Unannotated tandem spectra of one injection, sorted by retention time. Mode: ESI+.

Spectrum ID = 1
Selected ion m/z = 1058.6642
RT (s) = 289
m/z (Th) & Height \\
764.746 & 999 \\
666.756 & 806 \\
862.730 & 635 \\
568.780 & 303 \\
470.822 & 121 \\
960.700 & 97 \\
862.648 & 71 \\
332.886 & 48 \\
372.821 & 48 \\
470.834 & 48 \\

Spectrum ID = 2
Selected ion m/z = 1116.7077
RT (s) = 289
m/z (Th) & Height \\
626.831 & 999 \\
528.858 & 310 \\
724.793 & 300 \\
822.771 & 182 \\
920.740 & 82 \\
332.894 & 58 \\
430.882 & 56 \\
920.808 & 47 \\
1018.681 & 28 \\
1018.739 & 28 \\

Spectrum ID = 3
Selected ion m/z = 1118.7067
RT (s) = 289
m/z (Th) & Height \\
628.821 & 999 \\
626.835 & 777 \\
530.864 & 428 \\
528.852 & 358 \\
726.804 & 214 \\
922.797 & 211 \\
724.801 & 202 \\
824.780 & 199 \\
922.762 & 164 \\
430.873 & 152 \\

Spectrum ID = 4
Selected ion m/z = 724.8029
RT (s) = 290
m/z (Th) & Height \\
332.896 & 999 \\
234.917 & 271 \\
430.867 & 107 \\
528.855 & 42 \\
136.937 & 29 \\

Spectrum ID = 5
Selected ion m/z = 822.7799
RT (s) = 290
m/z (Th) & Height \\
332.896 & 999 \\
528.839 & 382 \\
430.870 & 280 \\
234.919 & 145 \\
626.828 & 26 \\
136.941 & 20 \\

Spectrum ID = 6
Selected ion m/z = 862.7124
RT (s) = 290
m/z (Th) & Height \\
470.812 & 999 \\
568.770 & 858 \\
372.823 & 695 \\
372.842 & 482 \\
666.767 & 408 \\
176.869 & 118 \\
332.891 & 88 \\
430.891 & 88 \\
234.919 & 59 \\
430.870 & 59 \\

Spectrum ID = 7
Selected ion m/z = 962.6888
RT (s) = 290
m/z (Th) & Height \\
668.775 & 999 \\
570.779 & 461 \\
766.752 & 420 \\
666.742 & 360 \\
568.784 & 276 \\
472.790 & 202 \\
472.824 & 178 \\
470.809 & 168 \\
568.804 & 137 \\
332.886 & 133 \\

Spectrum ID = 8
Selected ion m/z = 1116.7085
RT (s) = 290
m/z (Th) & Height \\
626.835 & 999 \\
528.852 & 317 \\
724.793 & 231 \\
822.780 & 217 \\
920.744 & 104 \\
920.779 & 100 \\
332.894 & 64 \\
430.867 & 53 \\
920.817 & 45 \\
1018.699 & 37 \\

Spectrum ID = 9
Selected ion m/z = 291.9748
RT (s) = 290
m/z (Th) & Height \\
194.004 & 999 \\
94.926 & 309 \\
193.984 & 154 \\

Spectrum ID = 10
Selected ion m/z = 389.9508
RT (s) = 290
m/z (Th) & Height \\
194.000 & 999 \\
136.941 & 123 \\

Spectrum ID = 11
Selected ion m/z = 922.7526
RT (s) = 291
m/z (Th) & Height \\
530.844 & 999 \\
528.851 & 738 \\
628.827 & 478 \\
332.898 & 411 \\
334.899 & 241 \\
626.830 & 218 \\
430.867 & 213 \\
432.861 & 176 \\
234.919 & 75 \\
666.770 & 42 \\

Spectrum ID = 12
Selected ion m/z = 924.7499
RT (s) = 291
m/z (Th) & Height \\
530.847 & 999 \\
532.833 & 747 \\
334.891 & 488 \\
628.823 & 479 \\
630.826 & 446 \\
332.885 & 380 \\
528.845 & 365 \\
432.870 & 295 \\
336.889 & 227 \\
430.864 & 188 \\

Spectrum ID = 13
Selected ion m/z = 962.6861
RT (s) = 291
m/z (Th) & Height \\
668.760 & 999 \\
570.779 & 363 \\
568.796 & 335 \\
666.745 & 300 \\
766.774 & 249 \\
472.796 & 228 \\
570.819 & 197 \\
470.809 & 126 \\
372.836 & 117 \\
764.725 & 116 \\

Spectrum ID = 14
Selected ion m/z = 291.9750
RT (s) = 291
m/z (Th) & Height \\
194.002 & 999 \\
94.925 & 200 \\
136.937 & 100 \\

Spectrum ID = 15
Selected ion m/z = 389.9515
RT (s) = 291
m/z (Th) & Height \\
193.998 & 999 \\
136.941 & 106 \\

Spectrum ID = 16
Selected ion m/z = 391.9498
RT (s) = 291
m/z (Th) & Height \\
194.000 & 999 \\
195.995 & 850 \\
40.961 & 108 \\
138.934 & 108 \\
136.937 & 86 \\
94.934 & 43 \\
195.009 & 22 \\
236.918 & 22 \\
195.956 & 21 \\
196.025 & 21 \\

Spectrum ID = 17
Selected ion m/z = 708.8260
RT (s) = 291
m/z (Th) & Height \\
332.893 & 999 \\
316.919 & 996 \\
234.919 & 825 \\
414.902 & 423 \\
512.877 & 151 \\
136.941 & 130 \\
218.946 & 75 \\
430.855 & 42 \\
389.960 & 31 \\
331.866 & 21 \\

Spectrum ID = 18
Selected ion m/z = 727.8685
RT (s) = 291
m/z (Th) & Height \\
335.967 & 999 \\
332.885 & 729 \\
433.941 & 712 \\
234.917 & 631 \\
237.979 & 507 \\
334.886 & 487 \\
333.907 & 441 \\
335.895 & 280 \\
433.879 & 175 \\
235.926 & 144 \\

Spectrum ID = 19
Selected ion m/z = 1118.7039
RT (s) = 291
m/z (Th) & Height \\
626.834 & 999 \\
628.827 & 856 \\
530.857 & 344 \\
528.845 & 284 \\
726.791 & 244 \\
724.804 & 169 \\
824.779 & 168 \\
922.761 & 141 \\
822.774 & 135 \\
726.844 & 124 \\

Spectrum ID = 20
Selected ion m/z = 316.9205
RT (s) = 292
m/z (Th) & Height \\
136.939 & 999 \\

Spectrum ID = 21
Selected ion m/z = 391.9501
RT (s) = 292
m/z (Th) & Height \\
193.996 & 999 \\
195.996 & 803 \\
136.941 & 142 \\
138.941 & 123 \\
40.962 & 104 \\
94.930 & 41 \\
176.869 & 27 \\
195.001 & 27 \\

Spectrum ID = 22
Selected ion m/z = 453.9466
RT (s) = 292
m/z (Th) & Height \\
257.990 & 999 \\
295.950 & 862 \\
136.939 & 63 \\

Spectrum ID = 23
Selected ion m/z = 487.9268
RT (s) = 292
m/z (Th) & Height \\
193.998 & 999 \\
136.939 & 119 \\
234.924 & 50 \\
291.967 & 35 \\

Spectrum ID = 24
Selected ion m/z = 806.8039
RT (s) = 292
m/z (Th) & Height \\
332.893 & 999 \\
512.868 & 432 \\
414.899 & 404 \\
316.919 & 399 \\
234.917 & 215 \\
430.870 & 204 \\
528.848 & 131 \\
610.849 & 51 \\
136.942 & 47 \\
550.942 & 44 \\

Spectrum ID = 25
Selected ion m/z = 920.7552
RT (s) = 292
m/z (Th) & Height \\
528.845 & 999 \\
332.893 & 392 \\
626.810 & 360 \\
430.867 & 266 \\
234.917 & 63 \\

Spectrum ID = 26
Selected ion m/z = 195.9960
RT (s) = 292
m/z (Th) & Height \\
40.964 & 999 \\

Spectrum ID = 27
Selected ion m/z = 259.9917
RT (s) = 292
m/z (Th) & Height \\
40.962 & 999 \\

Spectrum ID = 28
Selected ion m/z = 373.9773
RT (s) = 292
m/z (Th) & Height \\
193.998 & 999 \\
136.934 & 109 \\
178.026 & 87 \\
176.871 & 32 \\

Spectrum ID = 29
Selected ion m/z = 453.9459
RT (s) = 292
m/z (Th) & Height \\
257.993 & 999 \\
295.950 & 903 \\
136.944 & 89 \\

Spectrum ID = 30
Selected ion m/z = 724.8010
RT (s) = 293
m/z (Th) & Height \\
332.893 & 999 \\
234.917 & 282 \\
430.870 & 134 \\
528.858 & 58 \\
136.941 & 34 \\
194.004 & 23 \\

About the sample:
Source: Homo sapiens
MS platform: ABI Sciex 6600 TripleTOF
Study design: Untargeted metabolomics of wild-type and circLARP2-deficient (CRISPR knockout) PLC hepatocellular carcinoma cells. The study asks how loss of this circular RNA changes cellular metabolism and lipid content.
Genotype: circLARP2 knockout
Material: Cultured cells
Strain: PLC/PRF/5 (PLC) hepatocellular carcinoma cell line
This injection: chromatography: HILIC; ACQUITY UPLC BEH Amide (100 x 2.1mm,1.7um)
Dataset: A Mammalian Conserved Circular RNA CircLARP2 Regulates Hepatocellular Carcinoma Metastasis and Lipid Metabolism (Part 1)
